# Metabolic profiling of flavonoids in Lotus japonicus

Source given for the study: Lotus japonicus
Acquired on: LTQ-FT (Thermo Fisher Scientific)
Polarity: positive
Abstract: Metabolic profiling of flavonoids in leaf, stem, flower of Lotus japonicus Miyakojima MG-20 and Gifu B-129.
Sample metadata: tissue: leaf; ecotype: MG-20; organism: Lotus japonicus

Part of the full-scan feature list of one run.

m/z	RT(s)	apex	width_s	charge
300.2029	2656	1.6e4	16	-
284.2079	2657	2.9e4	13	-
377.0430	2659	9.8e4	400	-
378.0307	2659	2.8e4	41	-
535.1472	2660	2.1e4	7	-
252.2179	2660	8.4e4	12	-
1077.5546	2661	7.7e4	8	1
305.1583	2661	2.8e4	22	-
883.3661	2661	2.3e4	10	1
433.1147	2661	1.5e4	8	-
795.3490	2662	5.0e4	9	1
376.0339	2663	3.2e4	24	-
252.2179	2665	8.5e4	4	-
295.2684	2667	5.6e4	7	-
533.1316	2667	2.1e4	9	-
284.2079	2668	3.2e4	9	1
1093.3619	2668	2.4e4	10	1
271.1854	2671	3.0e4	16	-
272.1924	2672	8.8e4	33	-
284.2079	2673	3.1e4	9	-
261.1319	2674	3.4e4	5	-
252.2180	2675	8.5e4	16	-
271.1855	2675	2.7e4	4	-
572.2578	2677	8.8e4	11	1
577.2133	2677	6.6e4	11	1
555.2313	2677	5.8e4	11	1
425.0946	2678	3.4e4	11	-
537.2205	2678	2.1e4	11	-
658.2591	2678	1.8e4	10	2
315.6506	2678	1.7e4	12	2
650.2730	2679	6.6e4	13	2
662.2564	2679	3.5e4	10	2
300.2029	2679	2.1e4	49	-
617.1451	2679	1.6e4	9	-
953.4806	2680	3.5e4	9	1
305.1583	2680	3.2e4	26	-
250.2104	2681	5.1e4	9	-
624.2914	2683	3.8e4	8	2
272.1924	2685	7.8e4	9	-
250.2104	2685	4.8e4	12	-
883.3662	2685	4.5e4	12	1
327.1452	2687	2.7e4	13	-
252.2179	2688	8.7e4	32	-
376.0338	2688	3.1e4	9	-
267.2370	2688	2.9e4	10	-
649.2903	2690	1.9e4	13	-
328.2343	2692	2.5e4	66	-
378.0307	2692	2.8e4	86	-
457.2088	2694	3.5e4	16	1
271.1854	2694	3.0e4	18	-
479.1907	2695	1.6e4	19	-
810.3928	2696	1.8e4	641	-
284.2079	2697	3.2e4	26	1
474.2353	2699	1.8e4	19	-
272.1924	2701	7.5e4	6	-
624.2910	2704	3.7e4	8	2
267.2370	2704	3.3e4	14	-
541.2839	2704	1.5e4	21	-
272.1924	2705	7.5e4	12	-
888.4479	2707	2.0e4	8	-
271.1854	2707	3.0e4	13	-
649.2897	2708	1.7e4	16	1
267.2370	2714	3.4e4	25	-
284.2078	2715	3.3e4	14	-
305.1585	2716	2.4e4	7	-
250.2103	2718	4.7e4	25	-
376.0337	2718	2.8e4	31	-
945.5106	2719	7.7e4	15	1
272.1929	2719	6.9e4	6	-
1185.7825	2719	1.9e4	7	-
631.2791	2719	4.5e4	10	1
271.1853	2719	3.1e4	13	-
609.2687	2719	2.0e4	100	-
1185.5907	2720	1.8e4	12	-
611.2905	2721	2.5e4	410	-
250.2103	2722	4.5e4	13	-
261.1319	2722	3.4e4	25	-
382.0309	2722	2.1e4	546	-
252.2179	2724	8.4e4	19	1
272.1924	2726	7.5e4	12	1
1115.5332	2726	1.6e4	8	1
271.1853	2727	2.8e4	7	-
1185.5562	2728	2.5e4	7	-
673.2876	2728	1.8e4	7	-
305.1582	2729	3.0e4	23	-
1185.6285	2730	2.2e4	8	-
261.1318	2734	3.4e4	7	-
294.2609	2734	1.6e4	24	-
250.2104	2736	4.6e4	10	-
271.1853	2736	2.9e4	6	-
883.3657	2737	4.3e4	8	1
267.2369	2737	3.4e4	10	-
496.2410	2738	3.9e4	10	-
479.2143	2739	1.0e5	9	1
501.1963	2739	4.2e4	10	1
284.2078	2739	3.6e4	22	-
541.1282	2739	1.8e4	8	-
271.1853	2740	2.7e4	6	-
252.2179	2741	8.1e4	10	-
250.2104	2741	4.5e4	6	-
461.2036	2741	2.9e4	9	-
261.1319	2742	3.2e4	7	-
1141.6454	2742	1.7e4	7	-
272.1924	2743	7.5e4	16	-
295.2684	2743	5.4e4	18	-
1185.7039	2744	1.6e4	5	-
795.3488	2745	2.6e4	8	1
344.2293	2747	1.8e4	86	-
1141.7927	2749	1.8e4	7	-
271.1854	2752	3.3e4	14	-
261.1319	2752	3.2e4	8	-
771.4051	2752	2.1e4	13	1
252.2179	2753	8.1e4	6	-
376.0338	2754	2.8e4	45	-
378.0305	2754	2.6e4	10	-
295.2684	2755	5.9e4	10	-
649.2896	2757	1.6e4	14	1
847.4115	2759	1.6e4	8	-
284.2078	2760	3.3e4	34	-
267.2370	2761	3.1e4	10	-
261.1319	2762	2.8e4	7	-
272.1924	2765	7.9e4	5	-
976.4055	2765	4.6e4	8	1
435.1668	2765	2.3e4	15	-
954.4234	2766	3.3e4	8	1
452.1934	2766	1.7e4	17	-
271.1854	2767	3.4e4	7	-
378.0305	2767	2.3e4	10	-
250.2103	2768	4.6e4	9	-
261.1318	2768	3.8e4	7	-
267.2370	2770	3.4e4	9	-
252.2179	2771	8.3e4	7	-
295.2684	2771	6.2e4	15	-
609.2686	2772	2.1e4	46	-
294.2610	2773	2.0e4	72	-
328.2343	2778	2.4e4	86	-
267.2369	2779	3.4e4	11	-
272.1923	2781	8.5e4	5	-
252.2179	2782	8.5e4	14	-
553.1940	2782	5.0e4	8	1
261.1319	2783	3.5e4	27	-
250.2104	2784	4.3e4	19	-
858.2860	2786	2.6e4	14	-
250.2103	2787	5.2e4	5	-
344.2293	2788	1.9e4	141	-
810.8942	2788	1.6e4	383	-
305.1583	2790	3.2e4	18	-
917.3128	2790	1.7e4	7	-
252.2179	2791	8.7e4	9	-
272.1924	2793	8.1e4	15	-
325.6550	2795	3.5e4	11	2
771.4049	2795	3.5e4	11	1
250.2103	2796	5.5e4	7	-
325.6534	2796	4.8e4	9	2
365.6432	2796	4.0e4	9	2
713.2195	2796	3.5e4	9	1
667.3005	2796	1.6e4	15	-
1185.5561	2797	1.7e4	6	-
325.6503	2797	1.7e4	8	-
607.2050	2798	1.5e4	9	-
267.2370	2799	4.0e4	24	-
649.2901	2799	1.7e4	14	-
954.4242	2799	1.6e4	7	-
252.2179	2799	9.1e4	5	-
271.1854	2800	3.0e4	12	-
1119.5659	2800	1.7e4	8	-
533.0950	2801	5.0e4	10	1
609.2688	2801	1.9e4	16	-
295.2684	2803	5.8e4	11	1
272.1925	2806	8.9e4	6	1
250.2103	2807	4.6e4	8	-
261.1319	2807	3.4e4	30	-
271.1854	2808	3.1e4	4	-
271.1854	2811	3.1e4	6	-
540.9493	2812	3.6e4	281	-
607.2049	2814	2.0e4	9	1
252.2179	2815	7.9e4	14	1
349.1847	2815	1.9e4	113	-
1001.0785	2816	3.5e4	9	2
272.1924	2818	7.9e4	6	-
284.2078	2818	3.0e4	22	-
609.2686	2822	2.0e4	23	-
305.1583	2823	3.1e4	34	-
1119.5655	2823	1.6e4	8	1
267.2370	2826	3.1e4	12	-
563.1057	2827	4.2e4	10	1
271.1854	2827	3.2e4	10	-
250.2103	2829	4.8e4	7	-
261.1319	2831	3.6e4	19	-
822.3797	2834	2.2e4	9	1
690.3362	2834	2.1e4	8	-
250.2103	2835	4.9e4	10	-
272.1924	2836	8.1e4	17	1
305.1582	2836	3.0e4	5	-
271.1854	2837	3.3e4	11	-
295.2684	2838	5.7e4	16	-
625.2157	2838	2.5e4	9	1
642.2423	2838	1.6e4	6	-
609.2685	2839	1.8e4	6	-
376.0338	2842	3.0e4	57	-
272.1924	2845	8.2e4	12	-
250.2104	2845	4.7e4	10	-
252.2179	2846	7.6e4	11	-
284.2079	2846	2.9e4	24	-
533.0950	2846	2.5e4	10	1
271.1854	2848	3.3e4	6	-
621.1843	2848	3.3e4	9	1
771.4046	2848	3.2e4	13	1
305.1583	2850	3.0e4	25	-
982.5105	2850	2.1e4	8	2
537.1626	2853	1.6e4	10	-
250.2103	2855	4.9e4	6	-
271.1854	2856	3.4e4	4	-
261.1319	2857	3.3e4	13	-
267.2370	2859	3.2e4	11	-
271.1855	2862	3.4e4	9	-
272.1924	2863	8.9e4	9	-
252.2179	2863	7.6e4	17	-
261.1319	2863	3.3e4	11	-
978.4211	2865	9.1e4	9	1
956.4392	2865	5.3e4	9	1
250.2104	2865	4.4e4	10	-
284.2079	2865	3.3e4	12	1
497.6959	2865	2.9e4	7	2
973.4661	2865	2.0e4	9	1
295.2684	2868	5.5e4	5	-
250.2103	2870	4.7e4	5	-
305.1583	2870	3.3e4	32	-
267.2370	2870	2.9e4	6	-
609.2687	2870	2.0e4	34	-
272.1924	2871	8.3e4	5	-
271.1854	2871	3.6e4	9	-
649.2898	2872	2.4e4	10	-
295.2683	2873	5.5e4	4	-
267.2370	2873	3.0e4	8	-
294.2610	2873	1.7e4	25	-
651.3055	2875	5.1e4	10	1
250.2103	2875	4.7e4	7	-
261.1319	2875	3.5e4	5	-
272.1924	2877	8.4e4	9	-
271.1854	2877	3.4e4	9	-
609.2683	2878	1.9e4	6	-
284.2079	2879	3.1e4	25	-
261.1318	2882	3.2e4	4	-
250.2103	2883	4.4e4	8	-
272.1924	2885	8.6e4	13	1
631.2794	2885	4.0e4	11	-
376.0338	2885	3.2e4	71	-
328.2343	2887	2.1e4	12	-
252.2179	2889	7.7e4	35	1
663.3059	2889	1.8e4	9	-
271.1854	2891	3.4e4	4	-
541.2843	2892	1.6e4	13	-
261.1324	2894	3.1e4	10	-
267.2369	2894	2.9e4	5	-
250.2103	2896	4.4e4	9	-
272.1923	2898	8.1e4	9	-
271.1854	2898	3.4e4	17	-
295.2684	2899	5.6e4	16	-
769.3890	2899	5.1e4	9	1
651.3055	2899	1.6e4	9	-
284.2079	2902	2.9e4	12	-
609.2687	2902	2.0e4	24	-
250.2103	2904	5.0e4	10	-
261.1319	2905	3.4e4	30	-
267.2370	2905	3.4e4	29	-
631.2792	2906	4.1e4	10	1
272.1924	2908	8.1e4	10	-
609.2685	2909	2.0e4	17	-
295.2684	2913	5.6e4	12	1
250.2103	2913	4.8e4	6	-
272.1924	2914	8.0e4	6	-
295.2685	2917	5.5e4	8	1
272.1924	2917	8.7e4	4	-
252.2179	2917	7.3e4	17	-
505.3635	2918	6.7e4	642	-
831.4627	2920	2.1e4	11	1
272.1924	2921	8.4e4	8	-
261.1319	2923	3.7e4	10	-
271.1855	2923	3.4e4	5	-
250.2103	2924	4.7e4	12	-
295.2684	2925	5.6e4	14	-
252.2179	2927	6.9e4	6	-
433.1147	2927	6.4e4	13	1
261.1319	2927	3.7e4	8	-
267.2370	2927	2.9e4	9	-
609.2685	2927	1.8e4	9	1
649.2899	2928	2.6e4	11	1
300.2029	2929	1.8e4	269	-
272.1924	2931	8.1e4	9	-
250.2103	2931	4.7e4	5	-
294.2609	2932	1.7e4	50	-
305.1583	2933	3.3e4	53	-
271.1854	2934	3.5e4	9	-
506.3668	2934	2.1e4	433	-
651.3058	2936	1.7e4	10	-
267.2370	2937	3.2e4	21	-
378.0308	2937	3.0e4	25	-
609.2687	2937	2.1e4	8	-
971.4033	2938	2.4e4	11	-
344.2293	2938	2.0e4	29	-
250.2104	2939	4.7e4	7	-
728.2838	2939	2.1e4	11	-
426.2505	2940	1.0e5	9	1
364.6452	2940	6.1e4	9	2
752.2509	2940	4.5e4	10	1
540.2829	2940	2.8e4	8	-
672.3262	2940	1.9e4	9	1
744.2565	2940	1.6e4	8	-
252.2179	2941	8.5e4	20	-
408.2399	2941	2.5e4	10	-
734.3015	2941	1.7e4	9	-
756.2463	2941	1.6e4	9	-
538.1945	2942	9.1e4	10	1
328.1769	2942	1.7e4	8	-
503.1570	2943	3.1e4	9	-
256.1765	2943	1.5e4	29	-
543.1499	2944	7.1e4	10	1
295.2684	2944	6.1e4	16	1
284.2079	2944	3.2e4	69	-
521.1574	2944	1.6e4	8	-
624.1084	2944	1.5e4	10	-
379.0401	2945	9.4e4	1558	-
609.2689	2945	2.1e4	25	-
540.6147	2946	4.9e4	321	-
271.1854	2946	3.2e4	12	-
969.3871	2950	3.4e4	11	1
349.1847	2950	1.9e4	161	-
261.1319	2952	3.8e4	24	-
381.0372	2955	3.5e4	1210	-
271.1855	2956	3.3e4	6	-
544.1533	2956	1.6e4	10	-
539.1978	2957	1.8e4	12	-
272.1924	2959	8.2e4	6	-
261.1320	2959	2.9e4	4	-
631.2794	2960	2.2e4	13	1
272.1924	2961	8.1e4	4	-
655.2772	2961	4.5e4	10	1
973.5063	2963	3.3e4	9	1
271.1854	2963	3.5e4	12	-
261.1319	2964	3.7e4	14	-
917.4651	2964	1.8e4	11	1
377.0430	2967	1.0e5	95	-
378.0307	2967	3.0e4	50	-
811.4222	2971	9.0e4	643	1
1045.5274	2974	4.0e4	10	1
609.2687	2975	2.1e4	15	-
295.2684	2976	5.5e4	9	-
272.1924	2979	8.9e4	37	-
250.2104	2980	5.0e4	25	-
261.1319	2980	3.6e4	19	-
395.5986	2980	3.2e4	8	2
535.1836	2982	3.1e4	8	1
382.0308	2982	2.1e4	265	-
649.2900	2982	1.9e4	32	-
675.1958	2982	1.8e4	9	1
693.2062	2983	4.5e4	9	1
773.1308	2983	4.3e4	9	1
250.2104	2984	5.4e4	11	-
271.1854	2985	3.3e4	16	-
252.2179	2987	7.8e4	29	-
529.1938	2987	2.1e4	9	-
328.2343	2988	2.5e4	101	-
1031.5122	2989	2.3e4	9	1
609.2688	2993	2.0e4	22	-
252.2179	2994	7.1e4	8	-
1125.6917	2994	5.7e4	320	-
829.4470	2994	1.6e4	10	1
399.1642	2995	3.2e4	11	1
394.2087	2995	3.2e4	10	-
284.2079	2995	2.9e4	20	-
300.2028	2997	1.6e4	6	-
917.4640	2998	6.3e4	7	1
939.4458	2998	2.0e4	7	-
1101.7031	2999	5.7e4	794	1
267.2370	2999	3.3e4	48	-
1175.5914	2999	1.6e4	5	-
260.1133	3002	2.6e4	4	-
391.2862	3003	6.7e4	7	1
348.1246	3003	3.0e4	4	-
335.0313	3004	8.5e4	5	-
283.1765	3004	2.9e4	8	-
303.8851	3004	2.7e4	4	-
582.4983	3004	2.1e4	12	-
354.0527	3004	1.6e4	6	-
356.0683	3005	3.1e4	6	-
378.0314	3005	3.1e4	6	-
376.0343	3005	3.0e4	6	-
262.1296	3005	2.8e4	7	-
283.2839	3005	2.6e4	7	-
670.5511	3005	2.2e4	14	-
280.2648	3005	2.1e4	7	-
684.5666	3005	1.5e4	9	-
524.4555	3005	1.5e4	12	-
523.2528	3006	2.4e4	17	-
653.5240	3007	3.9e4	13	-
711.5663	3007	3.4e4	13	-
623.5139	3007	3.0e4	13	1
588.4566	3007	2.9e4	14	-
515.3948	3007	2.8e4	12	-
